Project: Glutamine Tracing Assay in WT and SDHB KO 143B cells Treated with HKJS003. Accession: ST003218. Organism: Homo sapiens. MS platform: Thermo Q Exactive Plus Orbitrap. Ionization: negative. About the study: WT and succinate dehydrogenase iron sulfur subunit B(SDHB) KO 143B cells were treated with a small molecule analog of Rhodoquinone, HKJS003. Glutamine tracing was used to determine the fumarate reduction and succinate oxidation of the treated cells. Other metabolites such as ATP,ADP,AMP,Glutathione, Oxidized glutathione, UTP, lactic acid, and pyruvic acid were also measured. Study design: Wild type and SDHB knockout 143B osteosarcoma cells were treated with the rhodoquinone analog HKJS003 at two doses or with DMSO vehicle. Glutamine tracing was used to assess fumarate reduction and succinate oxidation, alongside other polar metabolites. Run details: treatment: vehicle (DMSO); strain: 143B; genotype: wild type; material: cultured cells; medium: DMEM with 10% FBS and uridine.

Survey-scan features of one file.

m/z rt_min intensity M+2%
115.039 0.08 6.1e5 -
75.007 0.11 4.8e5 -
166.053 0.21 7.9e5 -
118.040 0.25 6.8e5 -
136.051 0.25 4.6e5 -
115.039 0.30 5.9e5 -
166.053 0.35 7.4e5 -
166.053 0.62 8.0e5 -
134.046 0.62 6.2e5 -
115.039 0.62 5.9e5 -
106.040 0.64 7.5e6 -
135.970 0.81 1.1e6 -
136.051 0.94 4.6e5 -
115.039 0.98 5.3e5 -
109.040 1.01 1.7e6 -
131.035 1.01 7.4e5 -
92.024 1.01 6.2e5 -
123.055 1.01 4.9e5 -
166.053 1.03 8.0e5 -
115.039 1.08 5.5e5 -
134.046 1.23 5.8e5 -
135.970 1.25 1.1e6 -
80.964 1.25 6.9e5 -
166.053 1.45 8.3e5 -
134.046 1.45 6.0e5 -
115.039 1.45 5.7e5 -
101.060 1.45 4.4e5 -
92.024 1.47 4.9e5 -
135.970 1.64 9.9e5 -
106.040 1.81 6.0e6 -
143.107 1.84 9.3e5 -
135.970 1.86 1.1e6 -
166.054 1.86 8.2e5 -
265.148 1.96 2.0e6 4
269.249 2.00 7.5e5 -
281.249 2.01 2.9e6 -
267.233 2.01 7.0e5 -
279.233 2.01 6.2e5 -
253.218 2.03 4.4e6 -
248.080 2.03 1.1e6 -
239.202 2.03 7.2e5 -
227.201 2.05 2.1e6 -
241.217 2.05 1.4e6 -
820.573 2.05 1.3e6 23
792.542 2.05 1.2e6 25
846.589 2.05 1.1e6 21
225.186 2.05 1.1e6 -
818.558 2.05 9.8e5 -
374.245 2.05 7.2e5 -
80.964 2.05 6.9e5 -
199.170 2.08 1.3e6 -
213.186 2.08 8.4e5 -
353.049 2.10 4.5e5 4
429.081 2.11 4.7e5 4
171.138 2.15 1.1e6 -
157.123 2.22 4.8e6 -
117.034 2.25 4.9e5 -
333.092 2.25 2.7e7 4
289.102 2.25 8.5e6 4
667.192 2.25 1.1e6 10
396.087 2.25 4.5e5 4
582.342 2.25 4.4e5 -
192.048 2.27 4.0e7 5
143.107 2.27 1.2e6 -
80.964 2.32 7.1e5 -
556.327 2.32 5.4e5 -
187.006 2.34 4.6e5 -
106.040 2.44 8.8e6 -
129.055 2.51 2.8e7 1
101.060 2.51 6.3e5 -
285.127 2.51 5.2e5 -
236.093 2.52 1.1e6 -
526.166 2.52 6.4e5 4
202.108 2.53 1.4e6 -
106.040 2.63 1.5e7 1
107.035 2.63 6.1e6 -
132.056 2.63 3.3e6 -
109.040 2.63 3.2e6 -
145.051 2.63 2.7e6 -
131.035 2.63 1.6e6 18
91.029 2.63 1.6e6 -
134.035 2.63 1.3e6 -
157.051 2.63 1.2e6 -
171.067 2.63 1.2e6 -
118.040 2.63 1.1e6 -
130.040 2.63 1.1e6 9
105.045 2.63 9.7e5 83
121.051 2.63 9.7e5 -
136.051 2.63 9.3e5 -
122.035 2.63 8.4e5 -
150.066 2.63 8.2e5 -
159.067 2.63 8.1e5 -
163.062 2.63 7.9e5 -
186.078 2.63 7.3e5 -
124.051 2.63 6.7e5 -
147.067 2.63 6.2e5 -
175.062 2.63 5.8e5 -
110.035 2.63 5.5e5 -
198.078 2.63 5.4e5 -
162.066 2.63 5.3e5 -
93.008 2.63 4.8e5 -
146.071 2.63 4.8e5 -
144.056 2.63 4.4e5 -
172.062 2.63 4.4e5 -
177.077 2.63 4.4e5 -
92.024 2.66 1.1e6 -
133.051 2.66 7.9e5 -
90.009 2.66 4.7e5 -
108.019 2.66 4.6e5 -
189.078 2.66 4.3e5 -
166.054 2.68 9.7e5 -
192.066 2.68 4.5e5 -
115.039 2.70 7.5e5 -
80.964 2.85 6.9e5 -
143.107 2.87 9.9e5 -
115.039 2.95 1.9e6 -
135.970 2.97 9.8e5 -
101.060 3.02 5.2e5 -
106.040 3.05 1.0e7 -
136.051 3.05 5.6e5 -
134.046 3.07 9.1e5 -
109.040 3.14 1.2e6 -
178.050 3.14 4.4e5 -
116.927 3.17 6.9e5 -
190.054 3.19 8.0e5 -
135.970 3.22 1.0e6 -
94.979 3.24 1.8e6 -
109.040 3.24 1.3e6 -
101.060 3.24 5.2e5 -
136.051 3.24 4.4e5 -
166.054 3.26 9.1e5 -
353.049 3.31 3.9e6 4
129.055 3.39 6.1e5 -
166.054 3.51 9.6e5 -
454.112 3.58 5.3e5 8
183.066 3.60 6.8e5 -
136.051 3.75 4.9e5 -
109.040 3.82 2.1e6 -
136.051 3.85 5.4e5 -
129.055 3.85 5.1e5 -
157.123 3.87 3.4e6 -
168.066 3.87 1.4e6 -
101.060 3.87 4.6e5 -
135.970 3.97 1.1e6 -
134.046 4.04 5.9e5 -
111.019 4.11 5.8e6 -
91.029 4.23 1.4e6 -
148.051 4.23 1.1e6 -
157.051 4.23 1.0e6 -
92.024 4.23 9.7e5 -
136.051 4.23 8.5e5 -
122.035 4.23 7.6e5 -
123.055 4.23 7.5e5 -
108.019 4.23 4.9e5 -
109.040 4.26 2.9e6 -
131.035 4.26 1.3e6 21
118.040 4.26 1.2e6 -
130.040 4.26 1.0e6 7
166.053 4.26 1.0e6 -
82.029 4.26 1.0e6 -
105.045 4.26 8.8e5 -
80.964 4.26 7.8e5 -
159.067 4.26 7.3e5 -
186.078 4.26 6.8e5 -
134.046 4.26 6.8e5 -
150.066 4.26 6.7e5 -
129.055 4.26 5.2e5 -
144.056 4.26 4.5e5 -
198.078 4.26 4.4e5 -
189.078 4.26 4.3e5 -
135.970 4.28 1.1e6 -
87.007 4.31 2.0e6 -
106.040 4.33 1.3e7 -
136.051 4.33 7.9e5 -
220.101 4.38 5.0e5 -
115.039 4.40 6.0e5 -
135.970 4.50 1.0e6 -
218.103 4.52 2.7e7 -
166.053 4.52 9.3e5 -
281.099 4.52 8.9e5 -
437.215 4.52 8.1e5 4
240.085 4.52 5.3e5 -
116.927 4.52 4.8e5 -
143.107 4.55 9.7e5 -
88.039 4.55 4.7e5 -
307.113 4.57 7.4e5 -
112.050 4.69 6.7e5 -
135.970 4.79 1.0e6 -
181.050 4.79 8.7e5 -
112.050 4.79 7.3e5 -
462.174 4.79 4.4e5 4
80.964 4.84 7.4e5 -
190.072 4.86 1.3e6 -
106.040 4.88 1.4e7 -
111.019 4.88 4.2e6 -
135.970 4.88 1.1e6 -
92.024 4.88 9.6e5 -
555.239 4.89 5.0e5 -
164.071 4.91 2.0e7 -
306.058 4.91 4.3e6 2
